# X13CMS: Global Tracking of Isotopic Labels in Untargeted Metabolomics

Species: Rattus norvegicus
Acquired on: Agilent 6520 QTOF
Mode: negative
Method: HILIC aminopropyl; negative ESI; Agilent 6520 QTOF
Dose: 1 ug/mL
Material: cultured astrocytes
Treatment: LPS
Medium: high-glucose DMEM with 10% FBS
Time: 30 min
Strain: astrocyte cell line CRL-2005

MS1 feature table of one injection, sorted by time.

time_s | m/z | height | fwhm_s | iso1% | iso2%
154 | 145.038 | 2.8e3 | 9 | - | -
155 | 321.206 | 7.0e3 | 22 | - | -
155 | 287.089 | 3.7e3 | 12 | - | -
155 | 444.970 | 3.6e3 | 28 | - | -
156 | 296.080 | 1.0e4 | 23 | - | -
156 | 127.000 | 4.4e3 | 13 | - | -
157 | 261.051 | 2.2e3 | 9 | - | -
158 | 582.362 | 6.5e3 | 38 | - | -
158 | 425.252 | 2.5e3 | 28 | 35 | -
158 | 357.148 | 2.4e3 | 8 | - | -
158 | 552.309 | 2.3e3 | 18 | - | -
158 | 125.034 | 8.1e3 | 30 | - | -
158 | 511.343 | 3.0e3 | 25 | 44 | -
159 | 433.137 | 3.8e3 | 17 | 36 | -
159 | 775.534 | 2.2e3 | 41 | - | -
160 | 277.057 | 4.6e3 | 22 | - | -
160 | 166.078 | 4.0e3 | 19 | - | -
160 | 627.401 | 2.9e3 | 35 | - | -
161 | 241.079 | 7.2e3 | 18 | - | -
161 | 194.937 | 4.6e3 | 92 | - | -
161 | 747.507 | 3.8e3 | 55 | - | -
161 | 580.351 | 3.4e3 | 37 | - | -
161 | 528.293 | 3.4e3 | 21 | - | -
162 | 381.230 | 4.8e3 | 29 | 26 | -
162 | 301.101 | 4.1e3 | 17 | 19 | -
162 | 287.095 | 2.9e3 | 25 | - | -
162 | 762.509 | 2.7e3 | 34 | - | -
162 | 462.960 | 2.5e3 | 21 | - | -
162 | 205.156 | 2.4e3 | 40 | - | -
162 | 583.363 | 2.4e3 | 39 | - | -
163 | 398.261 | 2.4e3 | 23 | - | -
164 | 211.063 | 5.8e3 | 175 | - | -
164 | 285.170 | 4.0e3 | 15 | - | -
165 | 746.503 | 6.1e3 | 55 | - | -
165 | 304.075 | 2.3e3 | 22 | - | -
167 | 136.989 | 3.5e3 | 147 | - | -
167 | 765.519 | 3.0e3 | 35 | - | -
167 | 234.071 | 2.9e3 | 16 | - | -
168 | 337.202 | 5.6e3 | 28 | - | -
168 | 145.028 | 2.3e3 | 8 | - | -
169 | 253.072 | 2.6e3 | 24 | - | -
170 | 307.191 | 9.6e3 | 23 | 21 | -
171 | 480.302 | 5.2e3 | 30 | - | -
173 | 743.532 | 3.5e3 | 81 | 60 | -
173 | 526.288 | 3.8e3 | 31 | - | -
173 | 225.078 | 3.7e3 | 66 | - | -
173 | 257.069 | 2.8e3 | 9 | - | -
174 | 524.271 | 5.8e3 | 24 | 38 | -
174 | 249.036 | 2.7e3 | 19 | - | -
175 | 474.217 | 2.4e3 | 8 | - | -
176 | 393.273 | 6.8e3 | 13 | 22 | -
176 | 695.306 | 4.9e3 | 34 | 52 | -
176 | 816.562 | 2.9e3 | 34 | 61 | -
176 | 178.964 | 2.9e3 | 112 | - | -
176 | 261.057 | 2.7e3 | 26 | - | -
177 | 134.972 | 9.8e3 | 167 | - | -
177 | 818.569 | 6.8e3 | 38 | 49 | -
177 | 473.218 | 6.5e3 | 18 | 33 | -
177 | 367.219 | 3.1e3 | 26 | - | -
177 | 541.267 | 2.4e3 | 22 | - | -
178 | 255.027 | 4.9e3 | 104 | - | -
178 | 844.589 | 4.1e3 | 34 | 52 | -
178 | 791.536 | 3.1e3 | 57 | - | -
179 | 103.014 | 8.0e3 | 19 | - | -
179 | 60.993 | 6.0e3 | 37 | - | -
180 | 323.187 | 3.1e3 | 20 | - | -
180 | 563.282 | 2.7e3 | 29 | 40 | -
181 | 745.512 | 3.0e3 | 33 | - | -
181 | 297.135 | 2.8e3 | 22 | - | -
182 | 540.267 | 6.8e3 | 27 | - | -
182 | 244.983 | 2.5e3 | 9 | - | -
182 | 501.273 | 2.5e3 | 28 | - | -
183 | 519.257 | 4.4e3 | 24 | - | -
183 | 716.513 | 3.0e3 | 45 | - | -
183 | 436.277 | 2.8e3 | 29 | - | -
183 | 228.930 | 2.3e3 | 63 | - | -
184 | 294.178 | 5.7e3 | 23 | - | -
184 | 714.498 | 3.6e3 | 33 | - | -
185 | 56.996 | 7.6e3 | 162 | - | -
185 | 353.201 | 7.4e3 | 27 | - | -
185 | 478.287 | 7.1e3 | 27 | 37 | -
185 | 475.231 | 5.5e3 | 26 | - | -
185 | 397.221 | 3.4e3 | 24 | - | -
185 | 344.978 | 2.6e3 | 17 | - | -
186 | 431.206 | 6.8e3 | 23 | - | -
186 | 500.272 | 6.5e3 | 28 | - | -
186 | 387.181 | 3.6e3 | 26 | - | -
186 | 269.044 | 2.7e3 | 68 | - | -
187 | 200.944 | 2.7e3 | 160 | - | -
187 | 158.042 | 2.5e3 | 20 | - | -
188 | 846.587 | 2.4e3 | 9 | - | -
188 | 309.171 | 7.7e3 | 21 | 19 | -
188 | 122.966 | 6.1e3 | 162 | - | -
188 | 116.960 | 6.1e3 | 189 | - | -
189 | 166.956 | 4.1e3 | 158 | - | -
189 | 344.977 | 3.1e3 | 20 | - | -
189 | 390.289 | 2.8e3 | 22 | 25 | -
190 | 145.026 | 2.3e3 | 11 | - | -
193 | 263.044 | 4.4e3 | 23 | - | -
193 | 417.206 | 3.2e3 | 24 | - | -
193 | 249.037 | 2.6e3 | 54 | - | -
193 | 253.075 | 2.4e3 | 19 | - | -
194 | 279.160 | 7.6e3 | 21 | 18 | -
196 | 227.066 | 5.3e3 | 21 | - | -
196 | 287.092 | 4.2e3 | 38 | - | -
197 | 290.063 | 2.5e3 | 21 | - | -
198 | 100.985 | 7.9e3 | 162 | - | -
200 | 295.155 | 2.6e3 | 18 | - | -
201 | 452.273 | 4.8e3 | 29 | - | -
202 | 404.147 | 3.1e3 | 51 | 35 | -
203 | 152.061 | 3.2e3 | 22 | - | -
203 | 547.252 | 2.9e3 | 18 | 41 | -
203 | 431.200 | 2.4e3 | 4 | - | -
205 | 294.981 | 2.5e3 | 40 | - | -
205 | 282.105 | 2.4e3 | 21 | - | -
206 | 245.076 | 1.0e4 | 29 | - | -
206 | 473.209 | 3.9e3 | 18 | - | -
209 | 234.081 | 2.9e3 | 31 | - | -
210 | 135.029 | 8.4e3 | 33 | - | -
210 | 270.045 | 6.2e3 | 38 | - | -
211 | 537.246 | 2.5e3 | 37 | 48 | 39
212 | 267.070 | 7.9e3 | 31 | - | -
212 | 117.018 | 4.2e3 | 32 | - | -
213 | 87.008 | 5.9e3 | 37 | - | -
213 | 533.237 | 4.7e3 | 21 | 36 | -
213 | 409.168 | 2.9e3 | 26 | 38 | -
213 | 465.289 | 2.5e3 | 26 | 40 | -
213 | 305.099 | 2.2e3 | 31 | - | -
214 | 101.058 | 5.6e3 | 68 | - | -
214 | 289.107 | 2.4e3 | 8 | - | -
215 | 351.103 | 2.9e3 | 10 | - | -
216 | 195.084 | 5.5e3 | 12 | 14 | -
217 | 245.017 | 6.2e3 | 22 | - | -
217 | 272.082 | 2.3e3 | 38 | - | -
218 | 195.081 | 5.8e3 | 27 | 13 | -
219 | 251.126 | 5.1e3 | 15 | - | -
220 | 375.127 | 3.0e3 | 35 | - | -
223 | 519.229 | 3.4e3 | 19 | - | -
226 | 324.083 | 4.5e3 | 32 | - | -
227 | 351.100 | 3.8e3 | 12 | - | -
227 | 353.199 | 2.3e3 | 10 | - | -
227 | 348.127 | 2.3e3 | 28 | - | -
228 | 1279.984 | 2.3e3 | 172 | 30 | -
229 | 395.148 | 3.0e3 | 26 | 40 | -
229 | 174.953 | 2.4e3 | 7 | - | -
230 | 255.084 | 3.6e3 | 45 | - | -
230 | 523.231 | 3.2e3 | 31 | - | -
230 | 98.953 | 2.8e3 | 17 | - | -
231 | 288.103 | 5.1e3 | 27 | - | -
231 | 773.524 | 2.4e3 | 23 | - | -
232 | 209.066 | 7.8e3 | 60 | 14 | -
233 | 337.185 | 3.2e3 | 22 | - | -
234 | 267.076 | 2.5e3 | 30 | - | -
234 | 239.073 | 3.0e3 | 83 | - | -
240 | 135.062 | 6.5e3 | 59 | - | -
240 | 244.984 | 4.0e3 | 20 | - | -
240 | 274.058 | 4.0e3 | 159 | - | -
243 | 194.066 | 5.0e3 | 29 | - | -
243 | 87.044 | 4.7e3 | 56 | - | -
243 | 243.032 | 4.2e3 | 4 | - | -
243 | 229.045 | 3.1e3 | 30 | - | -
245 | 249.037 | 3.1e3 | 38 | - | -
246 | 282.107 | 3.1e3 | 55 | - | -
246 | 275.092 | 2.7e3 | 14 | - | -
247 | 234.074 | 3.0e3 | 82 | - | -
248 | 323.168 | 4.1e3 | 29 | - | -
249 | 309.168 | 3.4e3 | 15 | - | -
249 | 166.078 | 3.2e3 | 33 | - | -
249 | 275.097 | 2.6e3 | 18 | - | -
253 | 183.021 | 2.4e3 | 42 | - | -
253 | 255.085 | 2.3e3 | 16 | - | -
254 | 122.053 | 6.8e3 | 29 | - | -
254 | 187.057 | 2.9e3 | 31 | - | -
254 | 134.046 | 2.8e3 | 29 | - | -
255 | 163.004 | 4.8e3 | 31 | - | -
255 | 203.049 | 3.7e3 | 32 | - | -
256 | 157.007 | 5.6e3 | 19 | - | -
256 | 275.102 | 3.1e3 | 73 | - | -
257 | 181.014 | 6.1e3 | 34 | - | -
257 | 201.050 | 5.7e3 | 23 | - | -
258 | 269.048 | 2.7e3 | 9 | - | -
259 | 225.090 | 6.7e3 | 36 | - | -
259 | 309.163 | 4.2e3 | 10 | - | -
259 | 205.039 | 2.2e3 | 22 | - | -
260 | 303.085 | 9.1e3 | 43 | - | -
260 | 353.198 | 2.6e3 | 27 | - | -
261 | 255.028 | 4.3e3 | 20 | - | -
261 | 555.232 | 2.3e3 | 20 | - | -
262 | 265.042 | 5.3e3 | 21 | - | -
264 | 281.033 | 6.0e3 | 26 | - | -
264 | 305.037 | 2.3e3 | 8 | - | -
264 | 94.005 | 2.3e3 | 8 | - | -
264 | 311.290 | 9.3e3 | 43 | 22 | -
264 | 244.063 | 3.1e3 | 24 | - | -
264 | 244.986 | 2.2e3 | 11 | - | -
265 | 509.213 | 2.6e3 | 38 | 45 | -
269 | 325.068 | 3.4e3 | 64 | - | -
272 | 201.033 | 4.6e3 | 9 | - | -
276 | 309.275 | 6.4e3 | 35 | - | -
276 | 163.059 | 6.1e3 | 39 | - | -
